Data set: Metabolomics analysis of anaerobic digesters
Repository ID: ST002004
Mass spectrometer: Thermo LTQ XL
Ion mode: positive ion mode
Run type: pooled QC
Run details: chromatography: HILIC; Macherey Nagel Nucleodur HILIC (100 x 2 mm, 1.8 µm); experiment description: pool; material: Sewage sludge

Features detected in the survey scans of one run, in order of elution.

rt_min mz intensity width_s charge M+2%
8.50 81.044 1.0e4 26 - -
8.51 164.106 4.7e4 10 - -
8.53 453.285 2.8e4 16 - -
8.53 314.280 1.6e4 6 - -
8.53 249.126 1.2e4 15 - -
8.53 281.188 9.4e3 12 - -
8.54 166.086 2.9e5 4 - -
8.54 320.258 1.7e4 6 - -
8.54 467.302 1.7e4 8 - -
8.54 325.072 1.5e4 5 - -
8.54 289.112 1.2e4 8 - -
8.54 146.099 1.1e4 4 - -
8.54 352.064 9.0e3 5 - -
8.56 164.119 1.0e4 10 - -
8.57 153.089 4.2e4 14 - -
8.57 485.763 1.6e4 14 - -
8.57 120.080 1.0e4 8 - -
8.57 73.076 8.1e3 23 - -
8.59 453.786 8.8e3 13 - -
8.59 177.142 7.9e3 17 - -
8.60 235.074 4.4e4 71 - -
8.60 463.750 1.4e4 15 - -
8.60 200.139 9.5e3 45 - -
8.62 165.109 1.6e5 16 - -
8.62 155.087 2.0e4 19 - -
8.62 167.089 1.6e4 13 - -
8.62 325.072 1.6e4 9 - -
8.62 60.057 1.2e4 7 - -
8.62 528.375 1.1e4 6 - -
8.62 82.970 9.2e3 54 - -
8.62 107.055 8.4e3 9 - -
8.63 286.109 3.2e4 8 - -
8.63 475.298 2.2e4 16 2 -
8.63 286.120 2.1e4 28 - -
8.63 348.289 1.8e4 11 - -
8.63 146.099 8.6e3 7 - -
8.65 117.113 1.3e5 21 - -
8.65 302.207 3.6e4 41 - -
8.65 521.791 2.4e4 9 2 -
8.65 286.105 1.5e4 24 - -
8.65 229.154 9.3e3 22 - -
8.65 223.107 9.1e3 7 - -
8.66 332.217 2.1e4 37 - -
8.66 130.097 1.5e4 7 - -
8.66 507.775 1.2e4 27 - -
8.66 477.765 9.5e3 7 - -
8.68 60.044 3.4e5 13 - -
8.68 486.264 1.1e4 7 - -
8.68 532.255 1.1e4 10 - -
8.68 253.118 7.9e3 7 - -
8.69 511.326 4.1e4 16 2 -
8.72 181.028 1.5e5 75 - -
8.72 204.995 9.5e3 23 - -
8.72 496.227 9.1e3 10 - -
8.72 98.975 8.4e3 16 - -
8.74 74.096 1.1e5 56 - -
8.74 153.090 6.8e4 19 - -
8.74 533.339 3.6e4 15 2 -
8.74 316.223 2.9e4 18 - -
8.74 543.804 2.0e4 13 2 -
8.74 288.117 1.4e4 30 - -
8.75 253.085 1.3e4 35 - -
8.77 136.940 5.7e4 31 - -
8.77 126.021 3.7e4 30 - -
8.78 143.048 1.3e4 30 - -
8.78 488.306 9.5e3 11 - -
8.81 497.311 2.2e4 17 2 -
8.81 510.318 9.1e3 13 - -
8.81 530.290 7.8e3 14 - -
8.83 130.108 1.6e4 9 - -
8.84 88.075 6.7e4 64 - -
8.84 60.055 3.0e4 7 - -
8.84 554.268 1.2e4 22 - -
8.84 193.143 9.5e3 7 - -
8.86 318.202 1.9e4 22 - -
8.86 286.108 1.9e4 5 - -
8.86 163.968 1.3e4 40 - -
8.86 166.113 8.4e3 15 - -
8.87 519.324 2.3e4 10 2 -
8.87 555.352 2.3e4 21 2 -
8.87 300.132 7.7e3 21 - -
8.89 565.817 2.0e4 22 2 -
8.89 576.282 1.3e4 12 2 -
8.89 124.087 9.9e3 31 - -
8.89 387.260 8.4e3 17 - -
8.89 183.047 8.1e3 6 - -
8.89 204.995 7.6e3 4 - -
8.90 217.154 6.5e4 11 1 -
8.90 153.032 1.8e4 25 - -
8.92 164.114 2.6e4 5 - -
8.92 577.365 2.0e4 17 - -
8.92 325.072 1.7e4 19 - -
8.92 373.244 1.5e4 20 - -
8.95 529.789 1.3e4 23 - -
8.95 60.057 9.1e3 8 - -
8.95 83.060 8.8e3 14 - -
8.96 598.295 1.5e4 17 - -
8.96 60.349 9.2e3 81 - -
8.98 60.044 3.1e5 4 - -
8.98 268.097 3.0e4 13 - -
8.98 59.066 1.0e4 13 - -
8.99 588.332 1.5e4 11 - -
8.99 286.099 7.8e3 7 - -
9.01 124.094 2.1e4 9 - -
9.01 237.123 1.7e4 11 - -
9.01 253.118 9.3e3 10 - -
9.04 541.337 1.7e4 16 - -
9.04 286.107 1.7e4 9 - -
9.04 577.867 1.6e4 17 2 -
9.04 562.265 9.3e3 4 - -
9.04 251.105 8.5e3 5 - -
9.05 587.830 2.0e4 14 - -
9.05 288.191 2.0e4 22 - -
9.05 563.350 1.3e4 25 - -
9.05 187.036 8.2e3 8 - -
9.06 455.347 2.5e4 13 - -
9.06 609.843 2.2e4 13 2 -
9.06 584.278 1.2e4 8 - -
9.06 114.091 9.8e3 5 - -
9.08 60.044 2.8e5 9 - -
9.08 326.065 1.7e4 8 - -
9.08 139.050 1.5e4 16 - -
9.08 286.124 1.2e4 17 - -
9.09 286.119 3.5e4 12 - -
9.09 599.378 2.5e4 7 2 -
9.09 268.099 1.8e4 8 - -
9.09 59.047 1.7e4 47 - -
9.11 273.030 8.9e3 19 - -
9.11 563.853 8.2e3 6 - -
9.12 233.149 9.2e4 12 1 -
9.12 86.096 5.1e4 22 - -
9.12 162.148 1.7e4 14 - -
9.15 140.001 1.8e5 42 - -
9.15 326.067 2.1e4 6 - -
9.15 116.081 1.0e4 13 - -
9.17 325.072 2.3e4 23 - -
9.17 155.086 1.9e4 22 - -
9.17 274.274 1.4e4 8 - -
9.17 204.015 1.1e4 15 - -
9.17 392.316 7.6e3 12 - -
9.18 86.096 3.9e4 6 - -
9.18 268.103 2.0e4 40 - -
9.18 620.307 1.6e4 13 - -
9.18 126.022 1.4e4 8 - -
9.18 289.113 1.1e4 22 - -
9.18 621.894 1.1e4 24 - -
9.18 573.814 9.7e3 31 - -
9.18 304.186 8.9e3 5 - -
9.18 293.127 7.6e3 24 - -
9.20 181.028 1.7e5 64 - -
9.20 359.228 1.7e4 6 - -
9.20 221.095 7.9e3 8 - -
9.21 140.001 1.4e5 3 - -
9.21 117.113 9.6e4 13 - -
9.21 59.073 1.7e4 33 - -
9.21 146.094 1.2e4 6 - -
9.21 499.373 1.1e4 48 - -
9.21 253.085 8.5e3 8 - -
9.23 200.026 1.4e4 30 - -
9.23 98.975 7.9e3 16 - -
9.24 132.101 4.3e5 9 - -
9.24 595.827 9.4e3 15 - -
9.26 198.185 2.5e4 38 - -
9.26 621.392 1.8e4 11 - -
9.26 60.057 1.4e4 25 - -
9.27 286.106 2.0e4 17 - -
9.27 79.990 1.3e4 15 - -
9.27 247.166 9.8e3 29 - -
9.27 182.031 9.2e3 55 - -
9.27 197.059 7.5e3 12 - -
9.29 60.044 3.6e5 6 - -
9.29 182.081 5.9e4 10 - -
9.29 204.994 1.0e4 36 - -
9.29 170.146 7.8e3 20 - -
9.29 104.992 7.6e3 12 - -
9.29 83.060 7.5e3 17 - -
9.30 140.001 1.9e5 13 - -
9.30 335.110 2.1e4 17 - -
9.30 411.321 1.2e4 31 - -
9.32 158.012 2.7e4 80 - -
9.32 112.895 2.6e4 50 - -
9.32 384.082 1.8e4 21 - -
9.32 278.955 1.2e4 20 - -
9.32 336.252 1.1e4 14 - -
9.32 642.322 1.1e4 20 2 -
9.32 319.136 1.0e4 12 - -
9.32 664.335 9.9e3 20 - -
9.32 199.180 8.7e3 25 - -
9.33 203.139 1.5e5 10 - -
9.33 286.099 1.1e4 9 - -
9.35 267.172 8.9e3 16 - -
9.36 158.996 5.9e4 30 - -
9.36 199.038 3.3e4 13 - -
9.36 631.857 1.5e4 34 - -
9.36 643.909 1.4e4 18 - -
9.36 585.363 1.2e4 30 2 -
9.38 150.058 4.8e4 18 - -
9.38 391.284 1.2e4 21 - -
9.38 237.978 9.4e3 23 - -
9.39 218.033 4.0e4 53 - -
9.39 567.328 1.3e4 21 - -
9.39 223.107 1.2e4 9 - -
9.39 665.419 1.1e4 24 - -
9.39 607.376 8.2e3 24 - -
9.39 124.086 7.9e3 13 - -
9.41 192.141 7.2e4 27 1 -
9.41 288.117 1.7e4 23 - -
9.41 286.129 9.7e3 6 - -
9.41 98.975 9.0e3 13 - -
9.42 199.038 3.6e4 37 - -
9.42 348.053 2.6e4 19 - -
9.42 204.015 1.3e4 8 - -
9.42 617.841 1.2e4 10 - -
9.42 290.170 1.1e4 12 - -
9.42 306.263 9.5e3 16 - -
9.42 629.390 9.4e3 5 - -
9.42 246.144 9.3e3 4 - -
9.42 171.131 8.7e3 19 - -
9.44 654.371 1.4e4 13 - -
9.45 165.109 1.2e5 13 - -
9.45 179.048 4.9e4 20 - -
9.45 256.964 2.1e4 6 - -
9.45 217.004 1.1e4 19 - -
9.47 379.136 2.9e4 15 - -
9.47 294.929 2.7e4 19 - -
9.47 345.213 1.0e4 16 - -
9.48 196.952 1.1e5 41 - -
9.48 178.125 3.1e4 19 - -
9.48 653.870 1.8e4 22 - -
9.48 354.941 1.6e4 23 - -
9.48 358.206 1.1e4 6 - -
9.48 77.071 8.8e3 9 - -
9.50 170.128 1.0e5 22 - -
9.50 120.966 3.3e4 29 - -
9.50 260.044 2.4e4 40 - -
9.50 286.122 2.3e4 13 - -
9.50 316.985 2.3e4 18 - -
9.50 317.218 1.2e4 11 - -
9.50 269.100 9.4e3 12 - -
9.51 60.044 3.7e5 12 - -
9.51 324.992 1.8e4 13 - -
9.51 183.047 1.4e4 30 - -
9.51 158.985 1.4e4 19 - -
9.51 665.921 1.3e4 14 - -
9.51 104.106 1.2e4 20 - -
9.51 320.181 1.2e4 11 - -
9.53 287.036 5.2e4 20 - -
9.53 286.107 4.1e4 13 - -
9.53 200.019 1.2e4 13 - -
9.53 237.090 1.1e4 15 - -
9.53 114.892 8.3e3 28 - -
9.53 650.320 8.2e3 8 - -
9.54 219.017 7.9e4 51 - -
9.54 286.106 2.7e4 11 - -
9.54 364.284 2.4e4 11 1 -
9.54 180.978 1.9e4 10 - -
9.54 398.001 1.6e4 25 - -
9.54 643.406 1.6e4 22 - -
9.54 686.348 1.1e4 7 - -
9.54 334.073 9.1e3 26 - -
9.54 378.321 9.0e3 13 - -
9.54 198.950 7.9e3 6 - -
9.56 136.940 2.7e5 20 - -
9.56 74.096 1.4e5 25 - -
9.56 330.042 2.6e4 19 - -
9.56 204.141 2.2e4 18 - -
9.56 306.263 1.1e4 26 - -
9.56 256.939 8.1e3 8 - -
9.57 304.063 1.7e4 20 - -
9.57 241.049 1.5e4 22 - -
9.57 639.854 1.4e4 12 - -
9.57 697.897 1.3e4 21 - -
9.59 223.074 1.6e4 26 - -
9.59 246.144 1.3e4 7 - -
9.60 423.162 1.8e4 16 - -
9.60 480.279 1.2e4 16 - -
9.60 676.385 1.1e4 9 - -
9.60 286.098 1.0e4 19 - -
9.60 321.130 8.0e3 11 - -
9.60 105.042 7.9e3 8 - -
9.62 391.224 7.7e3 9 - -
9.63 315.031 1.7e4 18 - -
9.65 136.940 2.5e5 24 - -
9.65 158.996 7.5e4 37 - -
9.65 479.276 3.0e4 54 - -
9.65 297.991 2.8e4 51 - -
9.65 256.973 2.3e4 32 - -
9.65 124.094 1.9e4 10 - -
9.65 124.086 8.5e3 13 - -
9.66 164.106 4.5e4 8 - -
9.66 430.302 3.1e4 12 1 -
9.66 145.108 2.8e4 12 - -
9.66 164.116 1.5e4 10 - -
9.66 372.347 8.1e3 13 - -
9.66 77.071 7.9e3 20 - -
9.68 138.938 2.3e4 46 - -
9.68 687.433 1.2e4 9 - -
9.68 661.867 9.9e3 17 - -
9.68 61.047 8.6e3 6 - -
9.69 203.138 1.1e5 13 - -
9.69 326.065 3.6e4 10 - -
9.69 204.015 1.4e4 27 - -
9.69 269.098 9.6e3 9 - -
9.69 131.162 8.0e3 12 - -
9.69 324.061 7.9e3 8 - -
9.71 64.015 1.4e5 63 - -
9.71 219.133 6.2e4 18 - -
9.71 268.095 3.1e4 5 1 -
9.71 467.188 1.4e4 18 - -
9.71 98.975 1.3e4 8 - -
9.71 290.170 1.1e4 24 - -
9.71 698.398 9.7e3 7 - -
9.71 362.025 8.9e3 12 - -
9.72 118.086 2.0e5 8 - -
9.72 88.075 1.1e5 46 - -
9.72 435.249 2.9e4 28 - -
9.72 288.117 2.7e4 12 - -
9.72 384.081 2.1e4 29 - -
9.72 286.130 1.5e4 12 - -
9.74 362.269 7.6e3 5 - -
9.75 286.107 3.6e4 6 - -
9.75 286.120 3.4e4 21 - -
9.75 274.273 1.4e4 21 - -
9.75 286.099 1.3e4 16 - -
9.75 146.099 8.0e3 12 - -
9.77 81.987 4.4e4 49 - -
9.77 201.026 3.8e4 54 - -
9.77 274.176 1.6e4 20 - -
9.77 309.098 1.2e4 7 - -
9.77 708.361 8.9e3 21 - -
9.78 326.067 5.5e4 33 - -
9.78 286.099 1.5e4 21 - -
9.78 221.095 9.9e3 6 - -
9.78 324.062 9.4e3 9 - -
9.78 198.950 9.2e3 6 - -
9.78 286.044 8.3e3 12 - -
9.80 511.214 1.3e4 18 - -
9.80 164.079 1.2e4 26 - -
9.80 719.910 1.0e4 17 - -
9.81 523.301 2.1e4 42 - -
9.83 164.140 1.3e4 29 - -
9.83 200.019 8.7e3 8 - -
9.84 343.002 2.5e4 16 - -
9.84 164.103 2.3e4 12 - -
9.84 709.446 1.3e4 20 2 -
9.86 370.013 3.7e4 18 - -
9.86 316.063 3.0e4 13 - -
9.86 158.985 1.0e4 16 - -
9.86 288.121 8.0e3 4 - -
9.87 305.047 1.1e5 19 - -
9.87 299.036 1.6e4 11 - -
9.87 309.099 1.1e4 14 - -
9.87 307.042 9.7e3 20 - -
9.89 176.139 3.8e5 5 - -
9.89 268.097 3.5e4 17 - -
9.89 260.160 3.1e4 18 - -
9.89 493.649 1.0e4 8 - -
9.90 349.084 5.0e4 16 - -
9.90 286.105 3.1e4 15 - -
9.90 72.080 1.7e4 20 - -
9.90 80.993 1.4e4 52 - -
9.90 114.091 1.4e4 23 - -
9.90 304.186 1.2e4 18 - -
9.92 332.057 3.1e5 16 1 6
9.92 165.109 1.8e5 30 1 -
9.92 322.073 7.1e4 16 - -
9.92 189.123 5.5e4 12 - -
9.92 178.125 3.5e4 29 - -
9.92 117.113 1.1e4 9 - -
9.93 242.087 1.7e4 10 - -
9.93 182.031 1.1e4 6 - -
9.93 480.279 9.6e3 12 - -
9.93 270.093 9.0e3 26 - -
9.95 205.118 1.2e4 13 - -
9.95 286.183 7.8e3 15 - -
9.96 60.044 3.7e5 19 - -
9.96 308.095 8.6e4 35 - -
9.96 192.141 7.4e4 28 1 -
9.96 224.069 5.0e4 13 - -
9.96 120.966 3.3e4 26 - -
9.96 156.041 1.7e4 10 - -
9.96 207.158 9.4e3 53 - -
9.96 167.110 8.5e3 8 - -
9.97 123.091 2.0e5 17 1 -
9.97 212.086 2.2e4 22 - -
9.97 246.144 1.9e4 7 - -
9.97 240.999 1.3e4 12 - -
9.97 305.087 1.0e4 6 - -
9.97 98.975 9.7e3 6 - -
9.97 524.305 8.8e3 26 - -
9.97 406.202 8.6e3 40 - -
9.97 183.047 8.1e3 10 - -
9.97 391.284 8.0e3 8 - -
9.99 316.986 1.1e4 9 - -
10.00 197.059 4.0e4 10 - -
10.00 609.175 3.5e4 12 - -
10.00 274.274 1.4e4 12 - -
10.00 214.083 9.3e3 6 - -
10.00 378.321 8.3e3 7 - -
10.02 263.178 8.6e4 9 1 -
